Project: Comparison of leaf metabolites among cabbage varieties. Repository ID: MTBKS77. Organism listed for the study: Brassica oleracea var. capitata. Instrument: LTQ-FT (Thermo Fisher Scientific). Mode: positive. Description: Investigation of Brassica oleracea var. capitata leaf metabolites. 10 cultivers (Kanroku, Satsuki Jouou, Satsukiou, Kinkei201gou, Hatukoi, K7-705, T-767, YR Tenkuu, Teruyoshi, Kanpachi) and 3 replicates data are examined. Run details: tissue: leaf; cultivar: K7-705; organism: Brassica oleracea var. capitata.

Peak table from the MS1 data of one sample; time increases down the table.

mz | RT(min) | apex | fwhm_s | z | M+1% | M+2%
818.398 | 1.85 | 1.9e4 | 7 | 2 | 94 | -
267.946 | 1.85 | 1.4e4 | 9 | - | - | -
1080.219 | 1.85 | 1.3e4 | 12 | - | - | -
265.952 | 1.85 | 1.3e4 | 10 | - | - | -
1233.550 | 1.85 | 1.2e4 | 9 | - | - | -
378.025 | 1.85 | 1.1e4 | 12 | - | - | -
1369.264 | 1.85 | 1.1e4 | 11 | - | - | -
236.178 | 1.85 | 9.9e3 | 10 | - | - | -
818.936 | 1.85 | 8.9e3 | 7 | - | - | -
1080.556 | 2.05 | 4.4e4 | 14 | 3 | 112 | -
1126.050 | 2.05 | 1.8e4 | 8 | - | - | -
1335.877 | 2.05 | 1.4e4 | 8 | - | - | -
1114.557 | 2.07 | 5.3e4 | 14 | 2 | 142 | -
1123.608 | 2.07 | 3.9e4 | 22 | - | - | -
579.271 | 2.07 | 3.4e4 | 17 | - | - | -
1123.722 | 2.07 | 2.9e4 | 41 | 1 | 56 | -
818.369 | 2.07 | 2.7e4 | 16 | - | - | -
1126.691 | 2.07 | 2.5e4 | 23 | - | - | -
608.266 | 2.07 | 2.1e4 | 20 | - | - | -
533.266 | 2.07 | 1.9e4 | 15 | - | - | -
1233.555 | 2.07 | 1.3e4 | 5 | - | - | -
613.277 | 2.07 | 1.2e4 | 28 | - | - | -
1118.692 | 2.07 | 1.1e4 | 25 | - | - | -
280.006 | 2.07 | 1.1e4 | 7 | - | - | -
834.410 | 2.10 | 5.9e4 | 14 | 2 | 79 | -
308.008 | 2.10 | 5.6e4 | 5 | - | - | -
534.938 | 2.10 | 5.3e4 | 11 | - | - | -
610.272 | 2.10 | 4.0e4 | 7 | - | - | -
269.948 | 2.10 | 3.9e4 | 17 | - | - | -
309.986 | 2.10 | 3.2e4 | 9 | - | - | -
640.288 | 2.10 | 3.1e4 | 14 | - | - | -
657.267 | 2.10 | 2.9e4 | 14 | - | - | -
818.899 | 2.10 | 2.6e4 | 8 | 2 | 68 | -
540.957 | 2.10 | 2.2e4 | 5 | - | - | -
267.953 | 2.10 | 2.2e4 | 11 | - | - | -
1495.740 | 2.10 | 2.2e4 | 14 | - | - | -
826.411 | 2.10 | 2.1e4 | 19 | 2 | 71 | -
306.981 | 2.10 | 2.0e4 | 8 | - | - | -
821.905 | 2.10 | 1.6e4 | 16 | - | - | -
1218.523 | 2.10 | 1.5e4 | 16 | - | - | -
308.977 | 2.10 | 1.3e4 | 20 | - | - | -
818.869 | 2.10 | 1.2e4 | 19 | - | - | -
607.266 | 2.12 | 5.8e4 | 20 | 1 | 42 | -
570.326 | 2.12 | 3.5e4 | 13 | - | - | -
311.006 | 2.12 | 2.1e4 | 10 | - | - | -
818.435 | 2.12 | 1.4e4 | 13 | - | - | -
1361.216 | 2.12 | 1.2e4 | 30 | - | - | -
645.267 | 2.12 | 1.2e4 | 12 | - | - | -
311.982 | 2.12 | 9.6e3 | 14 | - | - | -
1125.547 | 2.12 | 9.3e3 | 11 | - | - | -
1125.618 | 2.12 | 8.5e3 | 40 | - | - | -
1219.566 | 2.14 | 3.6e4 | 20 | - | - | -
1123.532 | 2.14 | 1.0e4 | 19 | - | - | -
235.173 | 2.14 | 9.4e3 | 22 | - | - | -
235.176 | 2.17 | 4.1e4 | 15 | 1 | 24 | -
1080.223 | 2.17 | 1.3e4 | 11 | - | - | -
1219.526 | 2.17 | 1.0e4 | 12 | - | - | -
311.987 | 2.19 | 3.4e4 | 16 | - | - | -
307.989 | 2.19 | 3.4e4 | 12 | - | - | -
570.827 | 2.19 | 3.3e4 | 19 | - | - | -
309.001 | 2.19 | 3.2e4 | 9 | - | - | -
313.992 | 2.19 | 2.9e4 | 12 | - | - | -
818.399 | 2.19 | 2.4e4 | 15 | 2 | 65 | -
553.597 | 2.19 | 2.4e4 | 8 | - | - | -
546.279 | 2.19 | 1.9e4 | 15 | - | - | -
308.997 | 2.19 | 1.9e4 | 20 | - | - | -
312.001 | 2.19 | 1.9e4 | 16 | - | - | -
812.922 | 2.19 | 1.9e4 | 19 | - | - | -
1102.777 | 2.19 | 1.8e4 | 20 | - | - | -
1102.614 | 2.19 | 1.8e4 | 23 | - | - | -
308.010 | 2.19 | 1.5e4 | 15 | - | - | -
812.402 | 2.19 | 1.3e4 | 15 | - | - | -
810.253 | 2.19 | 1.3e4 | 11 | - | - | -
265.951 | 2.19 | 1.3e4 | 9 | - | - | -
625.291 | 2.19 | 1.2e4 | 10 | - | - | -
268.954 | 2.19 | 1.1e4 | 14 | - | - | -
308.006 | 2.21 | 5.4e4 | 11 | - | - | -
377.042 | 2.21 | 3.3e4 | 30 | - | - | -
378.041 | 2.21 | 2.1e4 | 22 | - | - | -
821.911 | 2.21 | 1.8e4 | 20 | - | - | -
829.893 | 2.21 | 1.4e4 | 14 | - | - | -
378.025 | 2.24 | 8.3e3 | 13 | - | - | -
312.998 | 2.30 | 4.4e4 | 10 | - | - | -
376.044 | 2.30 | 1.6e4 | 26 | - | - | -
267.952 | 2.35 | 4.9e4 | 7 | - | - | -
1123.649 | 2.35 | 3.6e4 | 26 | - | - | -
609.230 | 2.40 | 2.7e4 | 16 | - | - | -
379.039 | 2.40 | 2.3e4 | 9 | - | - | -
1369.263 | 2.40 | 1.4e4 | 29 | - | - | -
223.553 | 2.40 | 9.5e3 | 13 | - | - | -
1217.606 | 2.40 | 7.8e3 | 10 | - | - | -
309.001 | 2.49 | 2.4e4 | 13 | - | - | -
310.004 | 2.49 | 2.2e4 | 31 | - | - | -
310.996 | 2.49 | 1.6e4 | 25 | - | - | -
810.338 | 2.54 | 4.6e4 | 6 | 2 | 82 | -
235.183 | 2.54 | 4.3e4 | 6 | - | - | -
313.992 | 2.54 | 1.6e4 | 18 | - | - | -
570.826 | 2.54 | 1.2e4 | 19 | - | - | -
311.006 | 2.54 | 9.9e3 | 9 | - | - | -
819.919 | 2.57 | 1.0e4 | 6 | - | - | -
376.034 | 2.67 | 9.3e3 | 24 | - | - | -
1102.618 | 2.71 | 1.4e4 | 10 | - | - | -
309.986 | 2.71 | 1.1e4 | 13 | - | - | -
1335.873 | 2.71 | 1.0e4 | 220 | - | - | -
822.411 | 2.71 | 9.1e3 | 12 | - | - | -
265.948 | 2.71 | 8.8e3 | 9 | - | - | -
308.977 | 2.71 | 8.0e3 | 13 | - | - | -
311.007 | 2.71 | 7.9e3 | 9 | - | - | -
1116.058 | 2.76 | 8.4e3 | 20 | - | - | -
235.179 | 2.81 | 3.2e4 | 5 | - | - | -
311.001 | 2.97 | 3.5e4 | 7 | - | - | -
269.948 | 2.97 | 8.0e3 | 36 | - | - | -
311.992 | 3.23 | 1.0e4 | 18 | - | - | -
609.269 | 3.26 | 4.2e4 | 10 | - | - | -
309.004 | 3.26 | 3.8e4 | 32 | 1 | 8 | 97
312.998 | 3.26 | 1.3e4 | 27 | - | - | -
378.035 | 3.31 | 4.6e4 | 16 | - | - | -
309.004 | 3.31 | 3.9e4 | 9 | - | - | -
265.954 | 3.31 | 2.8e4 | 25 | - | - | -
378.035 | 3.41 | 5.3e4 | 23 | - | - | -
307.989 | 3.72 | 9.2e3 | 11 | - | - | -
265.954 | 3.74 | 5.7e4 | 8 | - | - | -
267.951 | 3.74 | 5.6e4 | 8 | - | - | -
540.613 | 3.74 | 5.1e4 | 6 | 3 | 70 | -
609.238 | 3.74 | 4.2e4 | 6 | 1 | 20 | -
235.183 | 3.74 | 3.6e4 | 6 | - | - | -
1360.763 | 3.74 | 3.3e4 | 8 | 2 | 156 | -
380.032 | 3.74 | 2.3e4 | 21 | - | - | -
834.409 | 3.74 | 2.1e4 | 6 | 2 | 72 | -
641.271 | 3.74 | 2.0e4 | 8 | - | - | -
1114.555 | 3.74 | 1.9e4 | 17 | 1 | 85 | -
626.280 | 3.74 | 1.4e4 | 8 | - | - | -
269.948 | 3.74 | 1.4e4 | 8 | - | - | -
1120.732 | 3.74 | 1.2e4 | 17 | - | - | -
570.827 | 3.74 | 1.1e4 | 8 | - | - | -
657.266 | 3.74 | 1.0e4 | 8 | - | - | -
579.271 | 3.74 | 9.8e3 | 25 | - | - | -
235.185 | 3.74 | 8.6e3 | 14 | - | - | -
810.978 | 3.74 | 8.0e3 | 19 | - | - | -
1080.890 | 3.74 | 7.9e3 | 12 | - | - | -
609.269 | 3.77 | 5.7e4 | 18 | 1 | 49 | 19
235.179 | 3.77 | 4.8e4 | 7 | 1 | 11 | -
311.992 | 3.77 | 1.6e4 | 11 | - | - | -
311.988 | 3.77 | 1.3e4 | 11 | - | - | -
1080.553 | 3.77 | 1.3e4 | 8 | - | - | -
376.033 | 3.77 | 1.2e4 | 7 | - | - | -
1101.769 | 3.77 | 1.1e4 | 8 | 1 | 47 | -
378.025 | 3.77 | 1.0e4 | 6 | - | - | -
818.396 | 3.77 | 9.9e3 | 11 | 2 | 68 | -
1116.060 | 3.77 | 8.0e3 | 14 | - | - | -
267.952 | 3.82 | 1.4e4 | 14 | - | - | -
309.005 | 3.95 | 2.3e4 | 8 | - | - | -
380.032 | 4.11 | 1.0e4 | 13 | - | - | -
309.005 | 4.13 | 2.3e4 | 7 | - | - | -
311.001 | 4.22 | 2.3e4 | 16 | - | - | -
236.184 | 4.25 | 2.4e4 | 11 | - | - | -
818.899 | 4.38 | 8.6e3 | 22 | - | - | -
818.414 | 4.40 | 5.1e4 | 31 | 1 | 36 | -
267.951 | 4.40 | 4.9e4 | 22 | - | - | -
265.954 | 4.40 | 4.2e4 | 9 | - | - | -
312.998 | 4.40 | 2.1e4 | 6 | - | - | -
540.947 | 4.40 | 2.0e4 | 12 | - | - | -
1115.556 | 4.40 | 1.6e4 | 8 | - | - | -
313.992 | 4.40 | 1.1e4 | 6 | - | - | -
269.948 | 4.40 | 1.0e4 | 15 | - | - | -
811.902 | 4.40 | 1.0e4 | 9 | - | - | -
1102.637 | 4.40 | 1.0e4 | 18 | - | - | -
1362.767 | 4.40 | 8.9e3 | 12 | - | - | -
376.034 | 4.43 | 1.2e4 | 22 | - | - | -
311.988 | 4.43 | 1.1e4 | 20 | - | - | -
829.390 | 4.43 | 9.0e3 | 20 | - | - | -
818.397 | 4.48 | 9.4e3 | 15 | - | - | -
579.271 | 4.52 | 8.7e3 | 27 | - | - | -
312.998 | 4.58 | 1.8e4 | 14 | - | - | -
1080.223 | 4.58 | 8.1e3 | 7 | - | - | -
265.954 | 4.63 | 5.1e4 | 17 | - | - | -
810.437 | 4.63 | 4.6e4 | 20 | 2 | 81 | -
540.613 | 4.63 | 4.4e4 | 8 | - | - | -
1361.767 | 4.63 | 4.1e4 | 17 | - | - | -
810.339 | 4.63 | 3.2e4 | 14 | 2 | 87 | -
1115.057 | 4.63 | 2.9e4 | 27 | - | - | -
380.032 | 4.63 | 2.7e4 | 15 | 1 | 23 | -
312.998 | 4.63 | 2.7e4 | 20 | - | - | -
1362.267 | 4.63 | 2.3e4 | 21 | - | - | -
641.271 | 4.63 | 2.3e4 | 31 | - | - | -
1101.631 | 4.63 | 2.1e4 | 17 | - | - | -
1123.719 | 4.63 | 2.1e4 | 109 | - | - | -
812.422 | 4.63 | 1.9e4 | 19 | - | - | -
834.410 | 4.63 | 1.7e4 | 21 | 2 | 108 | -
269.948 | 4.63 | 1.6e4 | 14 | - | - | -
810.957 | 4.63 | 1.4e4 | 29 | - | - | -
541.282 | 4.63 | 1.1e4 | 14 | - | - | -
309.986 | 4.63 | 1.0e4 | 17 | - | - | -
570.325 | 4.63 | 1.0e4 | 24 | - | - | -
610.240 | 4.63 | 9.6e3 | 20 | - | - | -
829.894 | 4.63 | 9.5e3 | 7 | - | - | -
235.183 | 4.69 | 2.2e4 | 15 | - | - | -
612.290 | 4.71 | 1.1e4 | 29 | - | - | -
570.827 | 4.71 | 8.9e3 | 11 | - | - | -
1336.876 | 4.71 | 8.4e3 | 184 | - | - | -
